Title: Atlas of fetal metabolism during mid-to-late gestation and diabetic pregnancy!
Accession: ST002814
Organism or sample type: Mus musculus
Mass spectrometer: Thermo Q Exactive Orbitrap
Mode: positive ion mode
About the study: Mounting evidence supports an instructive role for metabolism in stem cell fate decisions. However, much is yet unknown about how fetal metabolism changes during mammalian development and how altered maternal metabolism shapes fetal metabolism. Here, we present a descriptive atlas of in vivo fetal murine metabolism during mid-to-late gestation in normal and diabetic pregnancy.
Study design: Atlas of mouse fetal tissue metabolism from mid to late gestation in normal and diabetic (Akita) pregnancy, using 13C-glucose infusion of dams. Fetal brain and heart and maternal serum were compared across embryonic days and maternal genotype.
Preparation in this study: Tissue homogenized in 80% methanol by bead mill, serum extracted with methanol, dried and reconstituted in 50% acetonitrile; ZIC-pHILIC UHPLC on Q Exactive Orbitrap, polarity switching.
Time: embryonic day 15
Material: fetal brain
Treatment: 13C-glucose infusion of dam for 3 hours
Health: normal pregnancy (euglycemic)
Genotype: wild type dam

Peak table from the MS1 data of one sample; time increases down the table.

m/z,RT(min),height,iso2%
156.0653,3.84,1.9e4,-
278.1867,3.84,1.7e4,-
170.0389,3.84,1.7e4,-
346.1602,3.84,1.6e4,-
188.0376,3.84,1.4e4,-
274.2734,3.84,1.1e4,-
229.1543,3.89,1.5e5,-
181.0526,3.89,8.3e4,-
325.1532,3.89,8.0e4,-
212.0102,3.89,6.2e4,-
115.0634,3.89,5.7e4,-
146.1174,3.89,5.1e4,-
326.1451,3.89,4.4e4,-
152.0566,3.89,4.2e4,-
149.0806,3.89,4.2e4,-
227.1246,3.89,3.9e4,-
212.1359,3.89,2.8e4,-
170.0922,3.89,2.3e4,-
133.0793,3.89,1.8e4,-
158.1703,3.89,1.4e4,-
166.1068,3.94,1.5e5,-
166.0918,3.94,1.0e5,-
103.0544,3.94,6.9e4,-
211.9961,3.94,3.4e4,-
437.1689,3.94,2.6e4,-
208.0638,3.94,2.4e4,-
138.0547,3.94,2.4e4,-
339.1402,3.94,2.2e4,-
365.2062,3.94,2.0e4,-
252.0894,3.94,1.6e4,-
489.1694,3.94,1.4e4,-
385.1961,4.00,2.0e5,-
166.0647,4.00,1.7e5,20
200.2370,4.00,1.4e5,-
210.0501,4.00,7.7e4,-
114.0346,4.00,6.0e4,-
131.0492,4.00,5.0e4,-
333.1104,4.00,4.7e4,-
355.0924,4.00,4.5e4,-
190.0862,4.00,4.3e4,-
118.0653,4.00,4.3e4,-
200.0917,4.00,4.2e4,-
357.1649,4.00,3.0e4,-
207.1129,4.00,3.0e4,-
252.1437,4.00,2.5e4,-
186.0758,4.00,2.5e4,-
410.1735,4.00,2.4e4,-
548.2954,4.00,1.9e4,-
253.0928,4.00,1.8e4,-
113.0600,4.00,1.6e4,-
143.1178,4.00,1.6e4,-
158.0645,4.00,1.6e4,-
254.1230,4.00,1.5e4,-
178.0354,4.00,1.5e4,-
294.1541,4.00,1.4e4,-
317.1534,4.00,1.3e4,-
404.2172,4.05,1.4e5,8
413.1229,4.05,1.3e5,14
212.0842,4.05,1.2e5,-
188.0679,4.05,1.1e5,-
167.0834,4.05,1.1e5,-
149.0596,4.05,8.4e4,-
336.1913,4.05,4.5e4,-
244.0631,4.05,3.6e4,-
383.1804,4.05,2.5e4,-
77.0385,4.05,2.5e4,-
624.2099,4.05,2.3e4,-
212.0782,4.05,2.2e4,-
246.1446,4.05,2.0e4,-
423.0830,4.05,2.0e4,-
267.0581,4.05,1.9e4,-
346.1311,4.05,1.8e4,-
248.0637,4.05,1.7e4,-
158.1390,4.05,1.6e4,-
201.1593,4.05,1.6e4,-
166.0934,4.11,1.7e5,-
212.1273,4.11,1.3e5,-
184.1177,4.11,9.0e4,-
166.0956,4.11,7.8e4,-
120.0658,4.11,7.2e4,-
245.0764,4.11,5.9e4,-
166.1162,4.11,5.8e4,-
215.0940,4.11,5.3e4,-
152.0375,4.11,4.4e4,-
114.0793,4.11,4.3e4,-
472.1805,4.11,3.8e4,-
324.1283,4.11,3.5e4,-
212.1085,4.11,3.5e4,-
120.0947,4.11,3.3e4,-
120.1154,4.11,2.7e4,-
203.1025,4.11,2.7e4,-
269.1490,4.11,2.5e4,-
91.0541,4.11,2.4e4,-
327.1547,4.11,2.1e4,-
150.0761,4.11,2.1e4,-
180.0324,4.11,2.0e4,-
151.0865,4.11,1.9e4,-
320.0958,4.11,1.8e4,-
480.1611,4.11,1.7e4,-
301.1388,4.11,1.6e4,-
145.0686,4.11,1.2e4,-
166.0278,4.16,2.1e5,-
166.1411,4.16,1.7e5,-
212.1739,4.16,7.6e4,-
166.1135,4.16,5.7e4,-
252.1244,4.16,5.4e4,-
478.1456,4.16,5.0e4,-
258.0806,4.16,5.0e4,-
227.1385,4.16,4.8e4,-
189.0730,4.16,4.4e4,-
302.1592,4.16,3.9e4,-
247.0919,4.16,3.5e4,-
159.0624,4.16,3.2e4,-
166.1021,4.16,3.1e4,-
200.1278,4.16,2.8e4,-
322.1059,4.16,2.2e4,-
107.0493,4.16,2.2e4,-
329.0833,4.16,1.9e4,-
201.1232,4.16,1.5e4,-
421.1369,4.16,1.5e4,-
214.0639,4.16,1.4e4,-
189.0869,4.16,1.4e4,-
101.0601,4.21,2.8e4,-
115.0585,4.21,2.5e4,-
352.1229,4.21,2.5e4,-
168.1227,4.21,2.0e4,-
251.1279,4.21,1.7e4,-
104.0991,4.21,1.4e4,-
226.1070,4.21,1.3e4,-
119.0704,4.26,8.7e4,-
250.1042,4.26,4.2e4,-
254.1400,4.26,3.5e4,-
208.0984,4.26,3.2e4,-
330.0591,4.26,2.8e4,-
255.1339,4.26,2.8e4,-
164.0373,4.26,2.2e4,-
362.1197,4.26,2.0e4,-
169.1334,4.26,1.5e4,-
210.1126,4.26,1.5e4,-
212.0602,4.31,1.2e5,-
214.0987,4.31,1.1e5,-
137.0027,4.31,9.0e4,-
137.0273,4.31,7.3e4,-
148.0602,4.31,6.6e4,-
137.0646,4.31,5.9e4,-
129.1024,4.31,4.5e4,-
137.0874,4.31,4.4e4,-
269.0738,4.31,4.1e4,-
154.0722,4.31,3.5e4,-
297.1803,4.31,3.4e4,-
298.1852,4.31,3.3e4,-
372.1485,4.31,1.9e4,-
104.0429,4.31,1.8e4,-
505.2201,4.31,1.6e4,-
362.0852,4.31,1.6e4,-
212.1117,4.37,1.5e5,-
138.0428,4.37,1.2e5,-
148.0966,4.37,9.9e4,-
158.0810,4.37,9.0e4,-
231.1076,4.37,7.1e4,-
268.1748,4.37,7.1e4,-
176.0916,4.37,6.3e4,-
212.1036,4.37,6.2e4,-
144.0568,4.37,3.6e4,-
162.0214,4.37,3.1e4,-
144.0838,4.37,3.0e4,-
194.0480,4.37,2.0e4,-
351.2115,4.37,2.0e4,-
438.1957,4.37,2.0e4,-
271.1392,4.37,1.9e4,-
180.0863,4.37,1.8e4,-
301.1702,4.37,1.7e4,-
104.0823,4.37,1.5e4,-
193.0946,4.42,1.3e5,-
132.0947,4.42,1.2e5,-
132.0913,4.42,1.1e5,-
212.1303,4.42,1.0e5,-
137.0627,4.42,9.1e4,-
205.1194,4.42,9.0e4,-
326.1806,4.42,6.7e4,-
137.0293,4.42,6.5e4,-
132.1134,4.42,6.3e4,-
118.0498,4.42,5.2e4,-
173.1282,4.42,5.0e4,-
275.1594,4.42,4.0e4,-
258.0943,4.42,3.2e4,-
350.1437,4.42,3.1e4,-
293.1699,4.42,3.1e4,-
268.0234,4.42,2.2e4,-
137.0347,4.42,2.1e4,-
268.1896,4.42,1.7e4,-
227.1133,4.42,1.5e4,-
238.1797,4.42,1.5e4,-
171.0533,4.42,1.3e4,-
133.0991,4.47,1.6e5,-
85.0281,4.47,1.2e5,-
345.1297,4.47,1.0e5,-
200.1757,4.47,9.0e4,-
267.1333,4.47,8.7e4,-
295.0656,4.47,8.6e4,-
204.1018,4.47,8.1e4,-
307.1507,4.47,6.8e4,-
420.1789,4.47,5.7e4,-
144.1202,4.47,4.6e4,-
269.1367,4.47,4.3e4,-
197.1129,4.47,4.2e4,-
601.3330,4.47,4.1e4,-
144.0555,4.47,3.8e4,-
221.0916,4.47,3.5e4,-
273.0837,4.47,3.4e4,-
300.1203,4.47,3.1e4,-
364.1354,4.47,3.0e4,-
253.1287,4.47,2.7e4,-
104.0598,4.47,1.8e4,-
325.1782,4.47,1.7e4,-
212.1347,4.47,1.7e4,-
131.1067,4.47,1.5e4,-
251.0539,4.47,1.4e4,-
231.0736,4.53,1.5e5,-
175.0015,4.53,1.5e5,-
76.0763,4.53,1.3e5,-
192.0652,4.53,1.3e5,-
165.0860,4.53,9.7e4,-
204.1419,4.53,7.1e4,-
197.0779,4.53,4.8e4,-
136.0755,4.53,4.4e4,-
210.0788,4.53,4.2e4,-
144.1471,4.53,2.8e4,-
100.1122,4.53,2.8e4,-
232.1286,4.53,2.2e4,-
370.1147,4.53,2.0e4,-
83.0609,4.53,1.8e4,-
115.1231,4.53,1.8e4,-
268.2568,4.53,1.8e4,-
198.0870,4.58,9.5e4,-
102.0665,4.58,8.1e4,-
164.0916,4.58,6.6e4,-
184.0577,4.58,5.0e4,-
168.0765,4.58,4.5e4,-
399.0182,4.58,4.1e4,-
377.1174,4.58,2.5e4,-
409.0677,4.58,2.2e4,-
387.0855,4.58,2.2e4,-
224.1275,4.58,2.0e4,-
152.0704,4.58,2.0e4,-
268.0928,4.58,1.9e4,-
427.1804,4.58,1.9e4,-
230.1039,4.58,1.6e4,-
204.1307,4.63,2.0e5,-
350.1913,4.63,1.8e5,24
205.1209,4.63,1.5e5,-
204.1357,4.63,1.0e5,-
244.0891,4.63,8.5e4,-
204.0854,4.63,8.5e4,-
206.2097,4.63,8.3e4,-
145.0493,4.63,8.3e4,-
122.0691,4.63,7.9e4,-
204.1648,4.63,7.6e4,-
514.3112,4.63,6.8e4,-
353.2011,4.63,6.6e4,-
204.1460,4.63,5.8e4,-
121.0583,4.63,5.8e4,-
257.0529,4.63,3.9e4,-
161.0918,4.63,3.8e4,-
373.1629,4.63,3.7e4,-
321.0411,4.63,2.8e4,-
202.1185,4.68,1.3e5,-
132.1227,4.68,1.1e5,-
204.1616,4.68,1.1e5,-
204.0810,4.68,9.1e4,-
204.1058,4.68,8.4e4,-
322.1599,4.68,4.8e4,-
176.0657,4.68,4.8e4,-
237.1958,4.68,3.0e4,-
307.0928,4.68,2.9e4,-
233.1128,4.68,2.8e4,-
166.0972,4.68,2.3e4,-
86.0882,4.68,2.2e4,-
118.0680,4.74,1.8e5,-
132.1086,4.74,1.1e5,-
186.1123,4.74,7.6e4,-
263.1961,4.74,4.2e4,-
118.1081,4.74,4.2e4,-
193.1545,4.74,2.8e4,-
147.0560,4.74,2.2e4,-
86.1182,4.74,1.6e4,-
87.1003,4.79,9.5e4,-
150.0504,4.79,9.3e4,-
133.1076,4.79,8.5e4,-
413.1402,4.79,5.6e4,-
190.0821,4.79,4.7e4,-
121.1078,4.79,4.3e4,-
388.1343,4.79,1.8e4,-
320.1808,4.84,1.3e5,-
187.1075,4.84,1.2e5,-
400.1817,4.84,8.1e4,-
368.1476,4.84,6.5e4,-
176.1392,4.84,5.2e4,-
392.1473,4.84,5.1e4,-
416.0269,4.84,2.9e4,-
302.2066,4.84,2.7e4,-
268.1035,4.84,2.6e4,-
248.1239,4.84,2.1e4,-
366.1862,4.84,2.0e4,-
231.1431,4.84,1.9e4,-
234.9819,4.84,1.8e4,-
118.0921,4.90,2.0e5,-
150.0111,4.90,1.7e5,-
150.0643,4.90,1.6e5,-
211.0686,4.90,1.4e5,-
235.1648,4.90,1.3e5,-
172.0400,4.90,6.9e4,-
307.0432,4.90,6.4e4,-
209.0683,4.90,5.6e4,-
150.0828,4.90,5.6e4,-
119.0563,4.90,3.7e4,-
288.1910,4.90,2.3e4,-
152.1279,4.90,2.1e4,-
91.2862,4.90,1.7e4,-
130.0498,4.95,1.8e5,-
291.0694,4.95,1.7e5,-
338.1371,4.95,9.3e4,-
341.1349,4.95,7.9e4,-
418.1382,4.95,7.2e4,-
388.1890,4.95,7.1e4,-
194.0220,4.95,5.3e4,-
172.0601,4.95,5.1e4,-
192.1594,4.95,3.3e4,-
336.1917,4.95,3.2e4,-
146.1649,4.95,2.2e4,-
133.0720,4.95,2.1e4,-
133.0151,4.95,1.9e4,-
150.0532,5.00,2.0e5,-
118.1053,5.00,1.1e5,-
354.1472,5.00,6.3e4,-
252.1621,5.00,6.1e4,-
150.0472,5.00,4.3e4,-
445.1637,5.00,3.9e4,-
420.1966,5.00,3.2e4,-
372.1502,5.00,3.1e4,-
193.1332,5.00,2.5e4,-
327.1657,5.00,2.4e4,-
325.1428,5.00,2.0e4,-
150.0521,5.05,1.7e5,-
119.0925,5.05,7.4e4,-
217.1179,5.05,6.2e4,-
102.0553,5.05,5.5e4,-
393.1760,5.05,4.6e4,-
431.1679,5.05,4.2e4,-
336.1758,5.05,3.0e4,-
188.1376,5.05,2.5e4,-
170.0421,5.05,2.4e4,-
203.1831,5.05,1.9e4,-
205.0568,5.05,1.8e4,-
169.1333,5.05,1.7e4,-
150.0082,5.10,2.1e5,-
473.1771,5.10,1.5e5,-
144.0806,5.10,1.5e5,-
119.0162,5.10,1.2e5,-
159.0915,5.10,1.0e5,-
136.0425,5.10,8.2e4,-
227.0634,5.10,7.3e4,-
170.0597,5.10,6.9e4,-
375.2017,5.10,6.4e4,-
138.0368,5.10,6.1e4,-
249.0604,5.10,5.1e4,-
119.0930,5.10,3.8e4,-
354.1320,5.10,2.3e4,-
236.1123,5.10,2.0e4,-
176.0374,5.10,1.9e4,-
150.0366,5.15,1.9e5,-
150.0772,5.15,1.7e5,-
245.1603,5.15,1.7e5,-
308.1597,5.15,6.1e4,-
138.0722,5.15,5.7e4,-
206.0941,5.15,5.6e4,-
205.0170,5.15,4.9e4,-
138.0111,5.15,4.8e4,-
205.1049,5.15,3.9e4,-
409.1712,5.15,2.6e4,-
138.0596,5.15,2.4e4,-
74.0238,5.15,2.3e4,-
310.1752,5.15,2.1e4,-
415.2101,5.15,1.9e4,-
353.1911,5.15,1.8e4,-
178.0352,5.15,1.6e4,-
147.0763,5.21,1.1e5,-
205.1745,5.21,6.8e4,-
218.1132,5.21,5.7e4,-
106.0502,5.21,5.6e4,-
191.0548,5.21,5.1e4,-
443.2278,5.21,3.8e4,-
212.0791,5.21,3.8e4,-
129.0659,5.21,3.7e4,-
143.0724,5.21,2.4e4,-
275.1595,5.21,2.3e4,-
186.1235,5.21,1.8e4,-
178.0861,5.21,1.7e4,-
730.5351,5.21,1.7e4,-
205.0820,5.26,1.9e5,10
